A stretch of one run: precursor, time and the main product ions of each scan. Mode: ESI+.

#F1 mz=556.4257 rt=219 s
[59.063] 7 | [149.024] 100 | [167.033] 17 | [195.123] 8 | [203.127] 9 | [251.089] 15 | [269.097] 9 | [279.163] 21 | [301.146] 22 | [341.304] 9 | [359.346] 7 | [359.377] 7 | [371.230] 20 | [374.216] 9 | [383.139] 8 | [383.330] 77 | [391.286] 85 | [405.372] 8 | [408.360] 6 | [440.262] 9 | [440.299] 50 | [521.394] 17

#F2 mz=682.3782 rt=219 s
[119.087] 25 | [149.024] 46 | [177.108] 15 | [225.111] 15 | [251.093] 16 | [279.166] 21 | [301.142] 34 | [371.222] 19 | [383.329] 69 | [391.286] 95 | [423.388] 29 | [440.282] 34 | [440.325] 35 | [440.428] 14 | [521.385] 14 | [539.396] 23 | [539.426] 13 | [556.359] 28 | [556.420] 100 | [556.469] 16 | [665.370] 32 | [682.379] 16

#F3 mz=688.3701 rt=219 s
[149.023] 53 | [251.101] 28 | [279.159] 46 | [301.140] 33 | [343.298] 17 | [359.367] 20 | [371.230] 18 | [383.329] 81 | [391.281] 100 | [392.288] 32 | [431.225] 30 | [440.288] 37 | [441.196] 20 | [539.386] 40 | [556.355] 17 | [556.382] 22 | [556.445] 95 | [665.339] 50 | [671.348] 24 | [682.356] 22 | [682.507] 33 | [688.369] 78

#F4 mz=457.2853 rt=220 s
[59.064] 6 | [133.068] 2 | [249.258] 3 | [267.268] 22 | [285.278] 6 | [292.962] 4 | [340.223] 2 | [341.234] 7 | [341.306] 100 | [355.250] 4 | [357.194] 5 | [357.271] 2 | [359.319] 53 | [376.209] 2 | [376.323] 6 | [376.348] 7 | [397.280] 4 | [397.299] 2 | [401.224] 12 | [422.394] 3

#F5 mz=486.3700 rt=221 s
[59.064] 3 | [88.114] 11 | [267.266] 6 | [285.279] 6 | [289.113] 3 | [341.236] 4 | [341.256] 5 | [341.306] 39 | [357.211] 2 | [359.321] 32 | [376.335] 3 | [376.355] 4 | [401.228] 11 | [404.340] 2 | [407.391] 6 | [457.280] 15 | [457.312] 5 | [457.363] 7 | [467.332] 8 | [469.387] 2 | [478.248] 2 | [478.392] 100

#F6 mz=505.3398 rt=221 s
[59.062] 23 | [133.063] 4 | [267.267] 4 | [311.315] 4 | [341.235] 7 | [341.312] 35 | [355.249] 3 | [359.317] 26 | [376.335] 6 | [401.216] 14 | [457.285] 11 | [457.312] 5 | [457.356] 8 | [469.433] 4 | [478.389] 100 | [486.290] 8 | [486.335] 3 | [486.356] 5 | [486.383] 5 | [486.434] 6 | [488.294] 5 | [505.341] 24

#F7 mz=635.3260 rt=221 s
[133.084] 2 | [163.114] 4 | [219.175] 6 | [267.272] 3 | [271.208] 2 | [305.037] 2 | [341.230] 4 | [341.307] 15 | [359.310] 6 | [361.093] 3 | [376.334] 3 | [401.222] 3 | [457.289] 6 | [467.139] 7 | [467.287] 2 | [478.389] 36 | [486.416] 3 | [505.346] 15 | [505.413] 5 | [523.198] 9 | [579.269] 16 | [635.321] 100

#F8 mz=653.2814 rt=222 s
[163.109] 2 | [219.175] 6 | [271.208] 3 | [279.114] 3 | [359.319] 2 | [467.135] 9 | [478.375] 6 | [478.400] 7 | [505.332] 5 | [523.205] 16 | [541.158] 4 | [579.263] 24 | [579.296] 2 | [580.270] 3 | [597.220] 9 | [635.324] 100 | [636.333] 21 | [653.282] 25

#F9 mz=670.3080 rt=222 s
[329.091] 2 | [467.138] 2 | [478.396] 4 | [523.203] 8 | [541.156] 9 | [579.266] 12 | [580.267] 3 | [597.217] 24 | [635.327] 41 | [636.330] 16 | [652.360] 4 | [653.283] 100 | [670.307] 20

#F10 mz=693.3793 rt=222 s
[59.062] 7 | [301.141] 32 | [302.145] 3 | [413.268] 94 | [414.270] 4 | [415.273] 5 | [523.201] 3 | [541.153] 9 | [579.258] 4 | [580.264] 2 | [597.220] 22 | [635.326] 23 | [636.326] 5 | [653.279] 100 | [670.316] 12 | [691.234] 4 | [691.371] 4 | [691.418] 26 | [691.483] 2 | [693.374] 46

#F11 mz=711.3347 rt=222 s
[59.063] 13 | [301.143] 32 | [302.143] 3 | [303.140] 3 | [413.266] 100 | [414.272] 10 | [415.273] 7 | [523.200] 4 | [541.159] 9 | [579.266] 5 | [597.215] 18 | [597.242] 6 | [635.328] 21 | [636.303] 4 | [653.285] 96 | [653.363] 5 | [670.314] 17 | [691.218] 6 | [691.425] 33 | [693.276] 3 | [693.382] 71 | [711.340] 47

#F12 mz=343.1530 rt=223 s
[149.023] 100 | [163.074] 4 | [205.087] 4 | [219.054] 3 | [233.038] 3 | [279.157] 3 | [302.146] 7 | [310.224] 2 | [310.245] 3 | [327.004] 2 | [327.077] 11 | [327.171] 3 | [327.227] 3 | [327.265] 4

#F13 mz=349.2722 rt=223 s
[147.111] 3 | [149.023] 100 | [152.061] 3 | [163.076] 4 | [167.035] 3 | [185.130] 4 | [205.088] 4 | [233.030] 5 | [279.157] 4 | [301.149] 8 | [302.144] 21 | [309.280] 6 | [326.996] 5 | [327.073] 6 | [327.087] 8 | [327.184] 12 | [327.247] 10 | [327.300] 4 | [343.170] 14 | [343.220] 3 | [343.244] 3 | [343.264] 16

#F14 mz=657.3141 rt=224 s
[237.067] 2 | [266.175] 2 | [301.129] 2 | [349.274] 3 | [360.290] 7 | [411.072] 2 | [449.335] 100 | [523.198] 5 | [523.218] 3 | [579.265] 26 | [579.484] 3 | [596.297] 8 | [596.347] 3 | [596.402] 4 | [596.442] 3 | [596.516] 25 | [640.322] 3 | [640.492] 2 | [657.309] 47

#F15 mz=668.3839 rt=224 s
[353.190] 6 | [360.286] 6 | [449.337] 80 | [467.142] 6 | [523.210] 4 | [579.266] 34 | [579.506] 3 | [595.287] 4 | [596.381] 3 | [596.412] 5 | [596.460] 3 | [596.499] 13 | [596.524] 6 | [651.358] 91 | [657.114] 3 | [657.310] 100 | [657.377] 4 | [657.422] 7 | [657.455] 5 | [657.490] 5 | [657.535] 11 | [668.379] 18

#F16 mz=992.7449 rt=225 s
[133.088] 1 | [177.110] 1 | [353.183] 1 | [360.297] 1 | [449.338] 11 | [523.193] 1 | [579.270] 4 | [595.289] 2 | [595.311] 1 | [596.303] 1 | [596.429] 1 | [596.503] 3 | [651.357] 28 | [657.310] 17 | [657.465] 2 | [657.530] 2 | [668.357] 1 | [668.390] 4 | [668.438] 1 | [668.473] 3 | [975.731] 6 | [992.749] 100

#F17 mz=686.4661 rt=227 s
[149.022] 36 | [167.033] 10 | [205.084] 10 | [279.159] 41 | [391.284] 100 | [395.300] 4 | [395.384] 5 | [686.465] 6

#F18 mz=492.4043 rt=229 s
[60.083] 4 | [102.127] 100 | [149.025] 5 | [251.047] 6 | [256.267] 12 | [279.094] 4 | [303.314] 3 | [307.217] 4 | [319.298] 7 | [321.313] 5 | [324.204] 5 | [324.328] 25 | [336.126] 10 | [336.239] 3 | [336.327] 22 | [338.222] 29 | [338.344] 61 | [363.171] 16 | [419.242] 13 | [475.297] 17 | [475.329] 4 | [492.411] 43

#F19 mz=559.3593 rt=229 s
[59.063] 6 | [149.022] 2 | [251.047] 4 | [256.262] 3 | [307.108] 5 | [319.296] 4 | [321.311] 3 | [324.325] 7 | [336.330] 5 | [338.211] 7 | [338.231] 2 | [338.340] 23 | [363.176] 13 | [391.281] 2 | [419.232] 8 | [419.260] 3 | [475.301] 17 | [492.214] 4 | [492.331] 7 | [492.353] 2 | [492.402] 31 | [559.361] 100

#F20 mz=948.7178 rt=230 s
[559.362] 16 | [887.664] 6 | [904.694] 100 | [948.719] 27

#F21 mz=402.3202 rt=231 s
[127.112] 1 | [179.107] 1 | [221.115] 2 | [239.237] 7 | [255.231] 1 | [276.203] 1 | [285.278] 1 | [294.198] 4 | [301.144] 2 | [311.155] 2 | [311.190] 4 | [311.213] 1 | [311.247] 5 | [311.297] 32 | [321.293] 2 | [335.300] 1 | [340.361] 1 | [367.345] 2 | [385.203] 1 | [385.297] 32 | [385.346] 1 | [402.323] 100

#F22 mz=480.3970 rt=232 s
[88.113] 15 | [89.116] 7 | [167.994] 6 | [301.144] 4 | [329.271] 3 | [412.370] 2 | [413.267] 100 | [429.241] 69 | [429.318] 6 | [429.365] 4 | [480.396] 18

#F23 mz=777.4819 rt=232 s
[163.111] 12 | [179.106] 19 | [217.157] 10 | [219.173] 86 | [329.269] 3 | [346.177] 4 | [413.267] 48 | [429.242] 32 | [429.311] 4 | [429.375] 4 | [468.214] 8 | [480.262] 8 | [480.397] 27 | [524.279] 29 | [592.260] 12 | [592.513] 3 | [630.318] 11 | [648.331] 58 | [686.380] 7 | [704.401] 10 | [742.443] 9 | [777.487] 100

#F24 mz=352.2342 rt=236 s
[74.098] 18 | [115.076] 3 | [312.327] 100 | [319.177] 3 | [319.264] 13

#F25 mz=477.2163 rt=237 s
[165.030] 8 | [175.134] 9 | [183.040] 18 | [229.001] 35 | [261.168] 6 | [309.233] 12 | [311.360] 5 | [312.327] 100 | [319.263] 11 | [337.223] 56 | [337.306] 5 | [352.233] 24 | [352.284] 6 | [352.340] 5 | [354.142] 6 | [354.248] 43 | [354.286] 8 | [354.336] 33 | [354.358] 5 | [417.159] 6 | [435.166] 38 | [477.213] 17

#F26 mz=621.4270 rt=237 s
[229.000] 13 | [301.141] 100 | [302.144] 88 | [312.325] 29 | [337.227] 22 | [354.249] 7 | [354.331] 7 | [379.109] 9 | [417.164] 7 | [435.166] 24 | [477.216] 22 | [477.352] 17 | [477.370] 9 | [477.390] 9 | [563.374] 38 | [580.278] 9 | [580.308] 12 | [580.409] 20 | [580.470] 12 | [580.533] 20 | [580.564] 8 | [621.419] 37

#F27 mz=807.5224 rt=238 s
[219.174] 12 | [229.002] 21 | [301.142] 100 | [302.145] 80 | [312.323] 20 | [337.215] 14 | [352.278] 13 | [413.274] 15 | [435.164] 20 | [435.179] 15 | [477.230] 19 | [563.376] 54 | [580.294] 36 | [580.373] 27 | [580.417] 23 | [580.541] 23 | [621.349] 24 | [621.382] 30 | [621.416] 77 | [621.442] 13 | [621.459] 17 | [621.515] 15

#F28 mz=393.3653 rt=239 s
[57.073] 3 | [71.087] 5 | [72.091] 2 | [149.022] 100 | [150.026] 88 | [151.027] 52 | [163.076] 12 | [167.034] 12 | [168.036] 13 | [169.037] 11 | [256.263] 2 | [280.163] 6 | [281.164] 7 | [303.309] 2 | [321.316] 9 | [338.223] 4 | [338.342] 74 | [343.161] 2 | [360.326] 20

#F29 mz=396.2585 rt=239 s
[59.063] 43 | [101.060] 8 | [149.023] 79 | [150.026] 85 | [151.027] 51 | [167.035] 10 | [168.037] 12 | [169.036] 10 | [217.145] 2 | [256.265] 3 | [279.160] 3 | [281.164] 10 | [301.146] 3 | [303.305] 4 | [321.316] 5 | [338.217] 4 | [338.340] 42 | [360.324] 21 | [379.237] 3 | [393.295] 100 | [393.340] 23 | [396.260] 28

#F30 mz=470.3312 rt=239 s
[59.052] 13 | [87.043] 8 | [149.023] 25 | [150.026] 22 | [151.028] 13 | [233.179] 7 | [280.157] 7 | [281.158] 18 | [321.309] 7 | [338.347] 42 | [360.319] 12 | [393.295] 100 | [393.346] 14 | [396.215] 7 | [396.260] 76 | [396.315] 17 | [396.393] 17 | [421.372] 8 | [453.307] 31 | [453.324] 7 | [453.388] 12 | [470.328] 49

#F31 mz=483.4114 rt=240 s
[59.063] 32 | [149.026] 9 | [203.126] 10 | [338.345] 47 | [360.316] 11 | [379.318] 15 | [393.292] 79 | [393.348] 11 | [396.260] 43 | [396.279] 24 | [396.324] 17 | [396.383] 10 | [421.369] 15 | [448.428] 12 | [453.303] 53 | [453.397] 18 | [453.427] 9 | [470.258] 29 | [470.298] 20 | [470.336] 100 | [470.379] 17 | [470.412] 11

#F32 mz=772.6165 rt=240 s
[133.085] 4 | [177.112] 2 | [184.072] 11 | [219.174] 66 | [242.114] 6 | [396.263] 2 | [404.217] 3 | [460.276] 3 | [470.350] 1 | [483.362] 3 | [483.408] 1 | [580.538] 25 | [622.379] 4 | [678.447] 29 | [695.363] 7 | [695.475] 49 | [695.559] 5 | [755.593] 11 | [772.616] 100

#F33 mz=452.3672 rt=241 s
[156.137] 3 | [174.148] 10 | [297.277] 15 | [429.238] 4 | [430.246] 5 | [430.389] 100

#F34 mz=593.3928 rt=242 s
[59.063] 3 | [174.148] 6 | [239.147] 3 | [297.277] 12 | [429.244] 4 | [430.240] 4 | [430.389] 100 | [435.366] 4 | [452.374] 39 | [593.395] 17

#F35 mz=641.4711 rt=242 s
[59.063] 6 | [239.150] 3 | [297.276] 14 | [301.141] 3 | [413.273] 2 | [429.248] 3 | [429.262] 3 | [430.241] 5 | [430.390] 100 | [435.363] 3 | [452.233] 2 | [452.320] 4 | [452.377] 38 | [593.273] 12 | [593.377] 25 | [593.406] 14 | [593.450] 14 | [624.511] 3

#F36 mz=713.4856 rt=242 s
[163.107] 5 | [174.154] 3 | [219.174] 15 | [297.281] 11 | [301.142] 4 | [429.256] 8 | [430.387] 100 | [452.269] 6 | [452.376] 38 | [472.199] 7 | [528.270] 13 | [537.206] 4 | [593.266] 7 | [593.296] 4 | [593.344] 5 | [593.387] 37 | [593.436] 16 | [593.474] 8 | [641.420] 20 | [641.482] 22 | [641.526] 8 | [641.564] 5

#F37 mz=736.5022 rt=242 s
[59.062] 18 | [163.114] 9 | [219.177] 17 | [297.281] 7 | [413.266] 13 | [429.246] 6 | [430.388] 67 | [435.372] 8 | [452.374] 31 | [472.216] 10 | [528.275] 22 | [593.389] 29 | [593.481] 12 | [641.459] 16 | [641.495] 7 | [641.512] 6 | [641.548] 15 | [713.359] 7 | [713.435] 13 | [713.489] 52 | [713.591] 9 | [736.506] 100

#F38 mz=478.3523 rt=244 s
[88.112] 100 | [256.264] 3 | [309.228] 3 | [326.342] 27

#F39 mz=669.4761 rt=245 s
[59.062] 3 | [219.174] 11 | [326.340] 4 | [478.387] 100 | [669.486] 29

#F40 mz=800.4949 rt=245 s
[59.062] 8 | [149.023] 8 | [150.027] 3 | [167.036] 2 | [168.036] 2 | [219.174] 9 | [279.157] 2 | [280.160] 2 | [326.343] 2 | [391.286] 14 | [392.288] 23 | [393.291] 12 | [413.261] 3 | [414.266] 2 | [478.391] 44 | [596.373] 2 | [615.505] 2 | [669.339] 4 | [669.405] 2 | [669.488] 45 | [669.573] 3 | [800.500] 100

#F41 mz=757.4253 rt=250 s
[163.112] 3 | [219.174] 63 | [672.404] 3 | [728.469] 15 | [745.493] 100 | [757.433] 26

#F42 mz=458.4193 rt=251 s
[88.112] 12 | [129.054] 4 | [147.065] 15 | [241.178] 11 | [259.192] 25 | [301.141] 85 | [301.250] 6 | [339.337] 4 | [357.295] 2 | [371.202] 5 | [371.263] 3 | [371.316] 100 | [388.344] 9 | [398.289] 4 | [441.325] 4 | [441.404] 3

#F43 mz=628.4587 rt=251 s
[59.061] 4 | [119.084] 10 | [133.100] 5 | [147.064] 9 | [177.090] 11 | [241.182] 11 | [259.191] 32 | [301.141] 100 | [301.253] 6 | [339.328] 6 | [353.355] 3 | [371.217] 7 | [371.317] 97 | [388.281] 3 | [388.305] 4 | [388.343] 4 | [441.350] 7 | [458.328] 9 | [458.360] 5 | [458.425] 15 | [611.426] 12 | [611.449] 3

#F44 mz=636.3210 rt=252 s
[259.189] 2 | [301.140] 9 | [371.314] 14 | [563.234] 3 | [589.282] 10 | [619.292] 100 | [628.485] 6 | [636.321] 11

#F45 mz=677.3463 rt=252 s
[59.062] 5 | [301.142] 3 | [371.315] 5 | [563.232] 3 | [589.286] 11 | [619.295] 100 | [628.484] 3 | [636.324] 10 | [636.438] 3 | [677.348] 20

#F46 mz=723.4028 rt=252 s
[59.063] 8 | [371.316] 2 | [563.241] 3 | [589.282] 11 | [619.293] 100 | [628.476] 3 | [636.325] 7 | [636.428] 2 | [677.347] 41 | [677.493] 16 | [723.399] 46

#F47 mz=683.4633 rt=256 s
[59.062] 3 | [133.065] 2 | [532.279] 2 | [563.232] 4 | [589.285] 13 | [619.292] 94 | [619.424] 5 | [619.483] 2 | [642.280] 14 | [666.350] 11 | [683.456] 100

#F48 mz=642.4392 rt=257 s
[119.085] 12 | [149.023] 34 | [279.151] 6 | [324.337] 5 | [325.303] 12 | [326.344] 46 | [350.346] 34 | [355.207] 8 | [383.249] 7 | [383.352] 7 | [396.239] 5 | [396.261] 14 | [396.395] 5 | [400.245] 9 | [400.319] 11 | [400.380] 100 | [405.223] 17 | [405.308] 57 | [405.369] 11 | [473.329] 8 | [491.347] 7 | [625.401] 19

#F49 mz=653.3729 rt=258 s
[59.064] 16 | [326.339] 35 | [350.346] 19 | [357.250] 11 | [357.272] 13 | [396.247] 11 | [396.265] 14 | [396.293] 12 | [396.392] 13 | [400.261] 12 | [400.380] 96 | [405.301] 74 | [405.349] 15 | [447.174] 43 | [453.368] 10 | [467.375] 11 | [491.339] 22 | [625.417] 35 | [642.263] 11 | [642.428] 29 | [642.463] 42 | [642.506] 100

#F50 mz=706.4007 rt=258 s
[326.339] 5 | [350.337] 6 | [391.111] 5 | [396.254] 4 | [400.253] 5 | [400.381] 14 | [405.244] 3 | [405.294] 10 | [405.336] 3 | [447.170] 11 | [453.360] 4 | [491.345] 4 | [625.394] 3 | [625.431] 4 | [642.448] 9 | [642.493] 10 | [642.541] 4 | [653.214] 5 | [653.344] 100 | [653.435] 6 | [653.481] 7 | [653.533] 6

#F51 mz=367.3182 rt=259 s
[59.063] 7 | [88.072] 3 | [88.113] 100 | [89.115] 39 | [322.312] 2 | [367.323] 14

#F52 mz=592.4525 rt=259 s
[149.024] 3 | [171.118] 2 | [211.054] 2 | [301.147] 2 | [353.184] 11 | [367.239] 2 | [367.252] 2 | [367.273] 3 | [367.319] 4 | [367.369] 2 | [369.188] 2 | [369.263] 2 | [419.217] 2 | [419.243] 3 | [419.281] 2 | [419.311] 5 | [487.264] 30 | [487.326] 4 | [487.361] 3 | [487.417] 4 | [487.447] 2 | [592.450] 100

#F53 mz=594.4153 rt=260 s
[119.085] 56 | [133.064] 3 | [353.184] 4 | [367.250] 2 | [367.321] 3 | [419.308] 3 | [443.315] 9 | [457.288] 2 | [487.260] 14 | [487.408] 2 | [577.390] 71 | [577.503] 2 | [592.318] 5 | [592.380] 2 | [592.448] 100 | [594.414] 54

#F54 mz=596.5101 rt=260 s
[119.084] 6 | [120.090] 2 | [307.218] 2 | [367.238] 2 | [419.391] 2 | [443.315] 14 | [457.295] 4 | [457.313] 3 | [487.259] 11 | [487.373] 3 | [561.435] 3 | [561.459] 3 | [577.390] 100 | [579.393] 7 | [579.484] 3 | [592.323] 2 | [592.368] 2 | [592.393] 2 | [592.450] 80 | [594.423] 83 | [594.539] 4 | [596.502] 20

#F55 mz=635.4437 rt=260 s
[59.062] 18 | [177.110] 3 | [367.318] 3 | [419.317] 3 | [443.316] 8 | [457.304] 3 | [487.284] 3 | [487.364] 3 | [505.366] 3 | [561.446] 7 | [577.391] 68 | [579.393] 8 | [579.491] 11 | [592.372] 3 | [592.452] 55 | [594.299] 3 | [594.433] 60 | [596.323] 3 | [596.402] 4 | [596.438] 10 | [596.516] 22 | [635.442] 100

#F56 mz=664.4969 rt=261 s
[88.112] 2 | [561.469] 5 | [577.386] 32 | [579.377] 3 | [579.403] 3 | [579.459] 3 | [579.496] 3 | [592.448] 20 | [594.418] 25 | [594.463] 5 | [596.407] 5 | [596.452] 6 | [596.505] 11 | [618.470] 3 | [635.324] 3 | [635.358] 2 | [635.445] 100 | [664.488] 7

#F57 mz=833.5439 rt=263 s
[163.110] 4 | [191.143] 2 | [219.172] 14 | [287.161] 2 | [312.325] 47 | [343.229] 5 | [349.314] 2 | [381.308] 3 | [381.375] 2 | [399.347] 12 | [416.216] 9 | [416.289] 28 | [416.368] 3 | [486.227] 2 | [524.269] 3 | [542.298] 5 | [648.320] 2 | [686.379] 5 | [704.387] 18 | [760.455] 10 | [816.511] 8 | [833.543] 100

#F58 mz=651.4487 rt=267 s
[130.023] 2 | [198.086] 21 | [219.174] 16 | [350.341] 100 | [416.252] 20 | [634.422] 5 | [651.451] 37

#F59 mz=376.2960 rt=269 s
[163.075] 8 | [247.244] 2 | [303.309] 5 | [321.313] 11 | [338.230] 2 | [338.342] 100 | [341.299] 3 | [360.214] 3 | [360.324] 60

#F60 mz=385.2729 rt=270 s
[59.062] 4 | [79.056] 4 | [117.070] 4 | [119.085] 3 | [131.084] 6 | [133.101] 6 | [145.101] 3 | [163.074] 6 | [187.154] 3 | [292.979] 4 | [301.132] 3 | [303.308] 10 | [321.314] 13 | [338.342] 100 | [341.290] 4 | [341.310] 4 | [343.160] 3 | [355.335] 3 | [360.326] 75 | [368.274] 9 | [376.328] 3 | [385.272] 94

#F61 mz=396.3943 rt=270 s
[59.062] 77 | [101.062] 6 | [118.121] 3 | [131.086] 3 | [133.105] 3 | [145.099] 3 | [301.145] 3 | [303.318] 4 | [321.322] 8 | [338.344] 86 | [341.285] 4 | [341.313] 3 | [355.324] 5 | [360.324] 53 | [368.273] 4 | [368.358] 4 | [376.311] 10 | [385.176] 3 | [385.224] 3 | [385.275] 100 | [385.335] 9 | [396.390] 9

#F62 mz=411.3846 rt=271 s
[57.072] 9 | [59.061] 5 | [67.056] 15 | [69.072] 6 | [71.083] 4 | [81.071] 5 | [95.087] 3 | [109.101] 100 | [127.110] 31 | [132.142] 3 | [133.139] 3 | [267.263] 6 | [393.375] 12 | [411.379] 50

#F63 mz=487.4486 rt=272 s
[59.062] 4 | [147.020] 11 | [147.116] 5 | [159.019] 2 | [165.030] 10 | [210.991] 4 | [229.003] 6 | [305.032] 6 | [361.096] 11 | [361.192] 3 | [417.159] 100 | [451.375] 6 | [473.220] 34 | [487.448] 3

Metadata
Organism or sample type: Mus musculus
Genotype: ABCA1/ABCG1 double knockout, RPE specific (Tyrosinase Cre)
Time: 1 year old
Method: QTOF positive mode
Material: retinal tissue
Sex: female
Dataset: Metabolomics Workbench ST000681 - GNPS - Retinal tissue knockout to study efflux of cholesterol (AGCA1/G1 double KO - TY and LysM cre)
